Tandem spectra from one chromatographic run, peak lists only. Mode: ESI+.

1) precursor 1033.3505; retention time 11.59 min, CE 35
Big peaks, over 30%: m/z 485.026, 787.519, 1005.505

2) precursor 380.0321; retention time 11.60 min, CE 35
Big peaks, over 30%: m/z 311.949

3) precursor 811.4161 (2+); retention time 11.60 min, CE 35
Big peaks, over 30%: m/z 680.240, 736.771, 737.482
Mid-size peaks, 10 to 30%: m/z 666.422, 680.966, 722.835, 788.584, 1165.492
Small peaks, up to 10%: m/z 793.648, 1222.534

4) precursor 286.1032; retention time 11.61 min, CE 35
Big peaks, over 30%: m/z 124.122, 152.078, 153.132, 154.192, 242.079, 268.008
Mid-size peaks, 10 to 30%: m/z 224.048, 225.109, 243.227, 277.046

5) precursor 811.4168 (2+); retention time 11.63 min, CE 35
Big peaks, over 30%: m/z 680.246, 736.953
Mid-size peaks, 10 to 30%: m/z 666.158, 681.003, 722.817, 788.343, 1165.461
Small peaks, up to 10%: m/z 788.963, 793.692, 1164.500

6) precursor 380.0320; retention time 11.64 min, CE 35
Big peaks, over 30%: m/z 311.989

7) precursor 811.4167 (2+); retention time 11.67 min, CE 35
Big peaks, over 30%: m/z 680.247, 737.025
Mid-size peaks, 10 to 30%: m/z 666.253, 681.007, 723.019, 736.348, 788.498, 1165.550
Small peaks, up to 10%: m/z 793.677, 1164.625

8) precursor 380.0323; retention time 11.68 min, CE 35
Big peaks, over 30%: m/z 311.894

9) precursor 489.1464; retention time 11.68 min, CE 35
Big peaks, over 30%: m/z 245.046
Mid-size peaks, 10 to 30%: m/z 343.220, 470.923
Small peaks, up to 10%: m/z 354.990, 356.901, 360.006, 442.181, 453.223, 472.068, 474.577

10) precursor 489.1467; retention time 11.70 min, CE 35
Big peaks, over 30%: m/z 245.019
Mid-size peaks, 10 to 30%: m/z 471.134
Small peaks, up to 10%: m/z 209.192, 339.389, 350.094, 360.049, 435.176, 445.107, 472.373, 476.926

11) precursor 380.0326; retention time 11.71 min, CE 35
Big peaks, over 30%: m/z 311.983

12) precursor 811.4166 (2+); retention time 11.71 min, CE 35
Big peaks, over 30%: m/z 680.577, 736.777
Mid-size peaks, 10 to 30%: m/z 666.232, 679.937, 722.875, 737.432, 788.556, 793.766, 1165.505
Small peaks, up to 10%: m/z 1164.467

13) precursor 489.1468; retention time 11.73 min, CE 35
Big peaks, over 30%: m/z 245.117
Mid-size peaks, 10 to 30%: m/z 471.053
Small peaks, up to 10%: m/z 227.059, 269.124, 281.110, 368.858, 398.693, 454.214, 472.175, 480.440

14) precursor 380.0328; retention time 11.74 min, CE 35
Big peaks, over 30%: m/z 311.891

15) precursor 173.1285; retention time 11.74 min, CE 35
Big peaks, over 30%: m/z 116.985, 131.145, 132.087, 155.050, 156.072
Mid-size peaks, 10 to 30%: m/z 127.117, 133.063
Small peaks, up to 10%: m/z 99.065, 111.081, 129.081

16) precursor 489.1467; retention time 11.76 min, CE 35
Big peaks, over 30%: m/z 245.061, 471.025
Mid-size peaks, 10 to 30%: m/z 359.092, 472.562
Small peaks, up to 10%: m/z 256.782, 273.973, 338.995, 358.373, 445.420, 475.232

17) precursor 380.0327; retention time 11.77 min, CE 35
Big peaks, over 30%: m/z 311.916
Small peaks, up to 10%: m/z 249.101

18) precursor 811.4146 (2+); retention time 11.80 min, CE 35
Big peaks, over 30%: m/z 680.234, 736.724, 737.463
Mid-size peaks, 10 to 30%: m/z 666.667, 680.937, 722.759, 788.734, 1165.479
Small peaks, up to 10%: m/z 793.752, 1164.489

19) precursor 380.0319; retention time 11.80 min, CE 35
Big peaks, over 30%: m/z 311.947
Small peaks, up to 10%: m/z 249.116

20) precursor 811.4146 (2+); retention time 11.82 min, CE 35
Big peaks, over 30%: m/z 680.482, 736.776, 737.458
Mid-size peaks, 10 to 30%: m/z 666.272, 723.006, 788.527, 793.711, 1165.495
Small peaks, up to 10%: m/z 679.803, 1164.618

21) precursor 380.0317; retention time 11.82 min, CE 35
Big peaks, over 30%: m/z 311.936
Small peaks, up to 10%: m/z 249.133

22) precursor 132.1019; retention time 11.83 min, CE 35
Big peaks, over 30%: m/z 86.075

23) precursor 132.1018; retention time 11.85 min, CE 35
Big peaks, over 30%: m/z 86.085

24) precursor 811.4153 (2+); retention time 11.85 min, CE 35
Big peaks, over 30%: m/z 680.222, 737.030
Mid-size peaks, 10 to 30%: m/z 666.516, 680.962, 722.867, 736.427, 788.337, 1165.471
Small peaks, up to 10%: m/z 789.026, 793.702

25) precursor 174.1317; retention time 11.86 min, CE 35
Big peaks, over 30%: m/z 114.068, 132.146, 153.021, 156.067
Mid-size peaks, 10 to 30%: m/z 157.103
Small peaks, up to 10%: m/z 115.033, 133.115, 142.146, 145.177, 159.185

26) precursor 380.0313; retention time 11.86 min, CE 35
Big peaks, over 30%: m/z 311.898
Small peaks, up to 10%: m/z 249.096

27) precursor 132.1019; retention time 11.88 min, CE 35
Big peaks, over 30%: m/z 86.123

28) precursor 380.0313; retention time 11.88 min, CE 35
Big peaks, over 30%: m/z 311.973
Small peaks, up to 10%: m/z 249.096

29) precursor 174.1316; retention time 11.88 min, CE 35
Big peaks, over 30%: m/z 156.148
Mid-size peaks, 10 to 30%: m/z 138.929, 142.049, 153.057, 161.037
Small peaks, up to 10%: m/z 118.143, 133.044, 146.126, 157.123, 161.798

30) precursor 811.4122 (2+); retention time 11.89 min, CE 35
Big peaks, over 30%: m/z 680.456, 737.005
Mid-size peaks, 10 to 30%: m/z 666.259, 722.851, 788.481, 1165.490
Small peaks, up to 10%: m/z 679.842, 736.339, 1066.543, 1164.569

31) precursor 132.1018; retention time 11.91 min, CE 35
Big peaks, over 30%: m/z 86.096

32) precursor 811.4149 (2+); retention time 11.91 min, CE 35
Big peaks, over 30%: m/z 680.537, 736.958
Mid-size peaks, 10 to 30%: m/z 679.928, 788.514, 1165.528
Small peaks, up to 10%: m/z 666.262, 722.996, 793.558, 1164.547, 1222.526

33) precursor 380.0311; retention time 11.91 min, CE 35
Big peaks, over 30%: m/z 311.900
Small peaks, up to 10%: m/z 249.176

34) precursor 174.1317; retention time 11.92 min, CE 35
Big peaks, over 30%: m/z 132.151, 156.082
Mid-size peaks, 10 to 30%: m/z 128.038, 157.161
Small peaks, up to 10%: m/z 59.942, 83.984, 118.111, 142.016, 145.150, 165.180

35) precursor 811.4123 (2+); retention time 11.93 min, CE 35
Big peaks, over 30%: m/z 680.237, 736.755, 737.485
Mid-size peaks, 10 to 30%: m/z 666.193, 681.025, 722.755, 788.570, 793.770, 1164.512, 1165.577

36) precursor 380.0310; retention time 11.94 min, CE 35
Big peaks, over 30%: m/z 311.952
Small peaks, up to 10%: m/z 249.066

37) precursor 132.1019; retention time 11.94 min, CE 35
Big peaks, over 30%: m/z 86.104

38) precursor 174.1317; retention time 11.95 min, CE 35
Big peaks, over 30%: m/z 156.033
Mid-size peaks, 10 to 30%: m/z 114.112, 128.110, 132.078, 142.145, 146.169, 153.119, 157.109, 159.141, 165.081

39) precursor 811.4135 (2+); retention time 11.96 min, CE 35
Big peaks, over 30%: m/z 680.237, 736.757, 737.500
Mid-size peaks, 10 to 30%: m/z 666.242, 681.004, 722.788, 788.390, 789.085, 793.635, 1165.535

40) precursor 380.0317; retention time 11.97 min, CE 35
Big peaks, over 30%: m/z 311.932
Small peaks, up to 10%: m/z 249.208

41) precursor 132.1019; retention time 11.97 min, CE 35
Big peaks, over 30%: m/z 86.077

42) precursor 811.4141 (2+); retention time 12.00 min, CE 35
Big peaks, over 30%: m/z 736.909
Mid-size peaks, 10 to 30%: m/z 679.954, 680.560, 788.344, 1165.579
Small peaks, up to 10%: m/z 666.485, 723.067, 1066.582, 1164.620, 1222.502

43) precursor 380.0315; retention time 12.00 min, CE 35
Big peaks, over 30%: m/z 311.946

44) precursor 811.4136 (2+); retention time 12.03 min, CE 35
Big peaks, over 30%: m/z 680.198, 736.922
Mid-size peaks, 10 to 30%: m/z 680.957, 788.432, 1165.544
Small peaks, up to 10%: m/z 666.225, 722.789, 793.707, 1164.575, 1222.486

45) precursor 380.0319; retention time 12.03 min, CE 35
Big peaks, over 30%: m/z 311.950

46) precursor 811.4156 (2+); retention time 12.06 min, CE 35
Big peaks, over 30%: m/z 680.432, 736.938
Mid-size peaks, 10 to 30%: m/z 666.196, 722.900, 788.561, 1165.559
Small peaks, up to 10%: m/z 728.460, 1164.567, 1166.588, 1222.452

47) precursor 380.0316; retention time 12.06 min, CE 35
Big peaks, over 30%: m/z 311.933

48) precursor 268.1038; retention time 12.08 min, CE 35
Big peaks, over 30%: m/z 136.105

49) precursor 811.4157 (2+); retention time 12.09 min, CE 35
Big peaks, over 30%: m/z 680.231, 736.768, 737.477
Mid-size peaks, 10 to 30%: m/z 666.470, 680.995, 722.762, 788.516, 1165.567, 1222.551
Small peaks, up to 10%: m/z 1164.674

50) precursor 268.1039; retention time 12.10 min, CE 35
Big peaks, over 30%: m/z 136.076

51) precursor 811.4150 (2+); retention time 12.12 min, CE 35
Big peaks, over 30%: m/z 680.241, 736.770, 737.473
Mid-size peaks, 10 to 30%: m/z 666.604, 680.989, 722.946, 788.347, 1165.590
Small peaks, up to 10%: m/z 728.346, 1164.665

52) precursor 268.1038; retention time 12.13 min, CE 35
Big peaks, over 30%: m/z 136.064

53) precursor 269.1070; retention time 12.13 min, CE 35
Big peaks, over 30%: m/z 136.055, 137.086

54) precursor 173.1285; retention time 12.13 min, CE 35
Big peaks, over 30%: m/z 127.032, 131.042, 132.040, 143.114, 155.148, 160.998
Mid-size peaks, 10 to 30%: m/z 101.052, 115.970, 117.112, 158.196

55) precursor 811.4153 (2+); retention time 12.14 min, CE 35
Big peaks, over 30%: m/z 680.481, 736.773, 737.477
Mid-size peaks, 10 to 30%: m/z 666.190, 722.971, 788.408, 1165.535
Small peaks, up to 10%: m/z 679.795, 1164.498, 1222.611

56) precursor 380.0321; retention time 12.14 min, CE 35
Big peaks, over 30%: m/z 311.939
Small peaks, up to 10%: m/z 249.166, 310.995

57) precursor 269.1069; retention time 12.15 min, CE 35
Big peaks, over 30%: m/z 136.104, 137.119

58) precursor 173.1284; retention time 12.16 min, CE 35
Big peaks, over 30%: m/z 101.137, 126.992, 132.084, 155.014
Mid-size peaks, 10 to 30%: m/z 58.977, 72.053, 73.948, 129.115, 130.018
Small peaks, up to 10%: m/z 117.158

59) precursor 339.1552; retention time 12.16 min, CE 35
Big peaks, over 30%: m/z 160.096, 177.145, 322.123
Small peaks, up to 10%: m/z 202.251, 303.188, 321.096

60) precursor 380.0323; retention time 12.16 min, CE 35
Big peaks, over 30%: m/z 311.950
Small peaks, up to 10%: m/z 249.143

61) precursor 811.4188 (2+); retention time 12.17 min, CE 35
Big peaks, over 30%: m/z 680.604, 736.772, 737.481
Mid-size peaks, 10 to 30%: m/z 666.173, 679.999, 722.981, 788.520, 793.530, 1165.546
Small peaks, up to 10%: m/z 1222.513

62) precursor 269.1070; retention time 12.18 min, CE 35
Big peaks, over 30%: m/z 136.113, 137.109

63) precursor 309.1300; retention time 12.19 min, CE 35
Big peaks, over 30%: m/z 243.993, 245.065, 246.076, 266.908, 267.990, 280.995, 282.095, 291.111
Mid-size peaks, 10 to 30%: m/z 180.143, 202.035

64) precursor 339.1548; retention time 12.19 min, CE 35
Big peaks, over 30%: m/z 160.079, 177.085, 322.128
Small peaks, up to 10%: m/z 207.187, 227.175

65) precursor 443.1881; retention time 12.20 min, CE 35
Big peaks, over 30%: m/z 312.041, 328.200, 397.687, 402.206, 423.033, 425.293
Mid-size peaks, 10 to 30%: m/z 262.141, 268.239, 369.326, 399.257

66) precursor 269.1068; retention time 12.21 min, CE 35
Big peaks, over 30%: m/z 136.073, 137.072

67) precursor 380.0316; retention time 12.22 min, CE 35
Big peaks, over 30%: m/z 311.953
Small peaks, up to 10%: m/z 249.065

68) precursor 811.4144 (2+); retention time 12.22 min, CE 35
Big peaks, over 30%: m/z 680.593, 736.789, 737.488
Mid-size peaks, 10 to 30%: m/z 666.522, 679.975, 722.928, 788.548, 793.782, 1164.738, 1165.583

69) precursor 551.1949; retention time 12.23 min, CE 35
Big peaks, over 30%: m/z 268.097, 284.079, 324.250, 419.853
Mid-size peaks, 10 to 30%: m/z 438.164, 494.890, 499.828, 532.872
Small peaks, up to 10%: m/z 380.856, 413.776

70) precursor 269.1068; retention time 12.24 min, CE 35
Big peaks, over 30%: m/z 136.105, 137.109

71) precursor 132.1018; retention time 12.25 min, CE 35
Big peaks, over 30%: m/z 86.105

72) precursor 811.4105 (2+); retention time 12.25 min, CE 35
Big peaks, over 30%: m/z 680.686, 736.757, 737.484
Mid-size peaks, 10 to 30%: m/z 666.561, 679.880, 722.999, 788.382, 789.097, 793.649, 1165.461

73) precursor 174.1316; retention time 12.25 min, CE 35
Big peaks, over 30%: m/z 132.095, 156.179, 165.164
Mid-size peaks, 10 to 30%: m/z 86.063, 128.134, 146.110, 147.128
Small peaks, up to 10%: m/z 126.125, 133.104, 144.068

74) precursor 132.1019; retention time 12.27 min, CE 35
Big peaks, over 30%: m/z 86.192

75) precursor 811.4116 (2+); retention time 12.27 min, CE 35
Big peaks, over 30%: m/z 680.331, 736.771
Mid-size peaks, 10 to 30%: m/z 666.213, 722.755, 737.389, 788.273, 1164.488, 1165.445
Small peaks, up to 10%: m/z 788.934, 793.654

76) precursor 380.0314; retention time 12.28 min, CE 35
Big peaks, over 30%: m/z 311.959
Small peaks, up to 10%: m/z 249.094

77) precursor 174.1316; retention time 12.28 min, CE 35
Big peaks, over 30%: m/z 128.132, 132.110, 153.183, 156.175, 157.973, 165.077
Mid-size peaks, 10 to 30%: m/z 118.115, 133.097, 157.061, 159.125

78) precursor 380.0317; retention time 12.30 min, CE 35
Big peaks, over 30%: m/z 311.940
Small peaks, up to 10%: m/z 249.119

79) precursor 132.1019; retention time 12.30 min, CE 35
Big peaks, over 30%: m/z 86.118

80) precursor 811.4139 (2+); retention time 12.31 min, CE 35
Big peaks, over 30%: m/z 680.262, 736.787, 737.449
Mid-size peaks, 10 to 30%: m/z 666.495, 680.928, 722.821, 788.629, 1165.542
Small peaks, up to 10%: m/z 1066.451, 1222.543

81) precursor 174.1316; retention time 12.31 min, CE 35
Big peaks, over 30%: m/z 128.043, 132.150, 156.149
Mid-size peaks, 10 to 30%: m/z 98.965, 114.004, 146.107, 154.121, 157.002, 162.074
Small peaks, up to 10%: m/z 117.056

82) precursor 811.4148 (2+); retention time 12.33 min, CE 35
Big peaks, over 30%: m/z 680.277, 736.943
Mid-size peaks, 10 to 30%: m/z 666.180, 681.040, 723.017, 788.326, 1165.526
Small peaks, up to 10%: m/z 788.991, 793.620, 1164.582

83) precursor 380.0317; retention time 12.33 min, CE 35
Big peaks, over 30%: m/z 311.898

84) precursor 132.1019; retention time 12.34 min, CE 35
Big peaks, over 30%: m/z 86.105

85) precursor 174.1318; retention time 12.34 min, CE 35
Big peaks, over 30%: m/z 114.121, 128.125, 132.150, 156.108, 165.123
Mid-size peaks, 10 to 30%: m/z 133.028, 152.143, 157.054, 159.144, 162.109

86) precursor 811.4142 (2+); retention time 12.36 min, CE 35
Big peaks, over 30%: m/z 680.275, 737.088
Mid-size peaks, 10 to 30%: m/z 666.160, 680.976, 736.473, 788.479, 1165.497
Small peaks, up to 10%: m/z 722.727, 793.676, 1222.441

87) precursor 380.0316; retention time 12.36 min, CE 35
Big peaks, over 30%: m/z 311.903

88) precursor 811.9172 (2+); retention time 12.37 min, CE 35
Big peaks, over 30%: m/z 680.829, 737.115
Mid-size peaks, 10 to 30%: m/z 680.021, 723.370, 737.927, 788.969, 1166.508
Small peaks, up to 10%: m/z 666.198, 728.543, 1165.540

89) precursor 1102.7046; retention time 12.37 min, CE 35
Big peaks, over 30%: m/z 648.279, 665.240, 666.189, 1084.513
Mid-size peaks, 10 to 30%: m/z 485.369, 486.279, 647.247, 971.539, 1044.333
Small peaks, up to 10%: m/z 607.948

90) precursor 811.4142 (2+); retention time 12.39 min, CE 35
Big peaks, over 30%: m/z 680.259, 736.904
Mid-size peaks, 10 to 30%: m/z 666.203, 680.970, 722.892, 788.291, 793.620, 1165.516
Small peaks, up to 10%: m/z 788.986, 1066.458

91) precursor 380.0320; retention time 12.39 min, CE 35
Big peaks, over 30%: m/z 311.929

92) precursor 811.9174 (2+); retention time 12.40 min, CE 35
Big peaks, over 30%: m/z 680.998, 736.622, 737.374
Mid-size peaks, 10 to 30%: m/z 666.949, 680.233, 723.572, 737.998, 788.977, 1165.509, 1166.468

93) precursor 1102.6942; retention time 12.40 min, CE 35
Big peaks, over 30%: m/z 648.302, 665.246, 666.338, 1084.491
Mid-size peaks, 10 to 30%: m/z 485.302, 486.234, 647.286, 892.299, 971.518, 1044.445

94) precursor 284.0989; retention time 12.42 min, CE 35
Big peaks, over 30%: m/z 152.062

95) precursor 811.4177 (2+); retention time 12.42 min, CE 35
Big peaks, over 30%: m/z 680.359, 736.913
Mid-size peaks, 10 to 30%: m/z 666.310, 722.938, 788.505, 793.709, 1165.551
Small peaks, up to 10%: m/z 728.138, 1164.544, 1222.493

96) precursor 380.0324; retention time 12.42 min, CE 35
Big peaks, over 30%: m/z 311.942

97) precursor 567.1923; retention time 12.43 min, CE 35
Big peaks, over 30%: m/z 284.046

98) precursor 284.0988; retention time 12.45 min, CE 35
Big peaks, over 30%: m/z 152.043

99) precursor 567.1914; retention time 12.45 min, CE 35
Big peaks, over 30%: m/z 284.063

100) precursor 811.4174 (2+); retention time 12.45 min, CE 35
Big peaks, over 30%: m/z 680.184, 736.894
Mid-size peaks, 10 to 30%: m/z 666.175, 680.909, 722.903, 788.545, 1165.570
Small peaks, up to 10%: m/z 793.676, 1164.488, 1222.548

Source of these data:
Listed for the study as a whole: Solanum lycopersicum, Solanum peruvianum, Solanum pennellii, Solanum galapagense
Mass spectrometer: LTQ-FT (Thermo Fisher Scientific)
Run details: cultivar: Furikoma; organism: Solanum lycopersicum; tissue: fruit
Dataset: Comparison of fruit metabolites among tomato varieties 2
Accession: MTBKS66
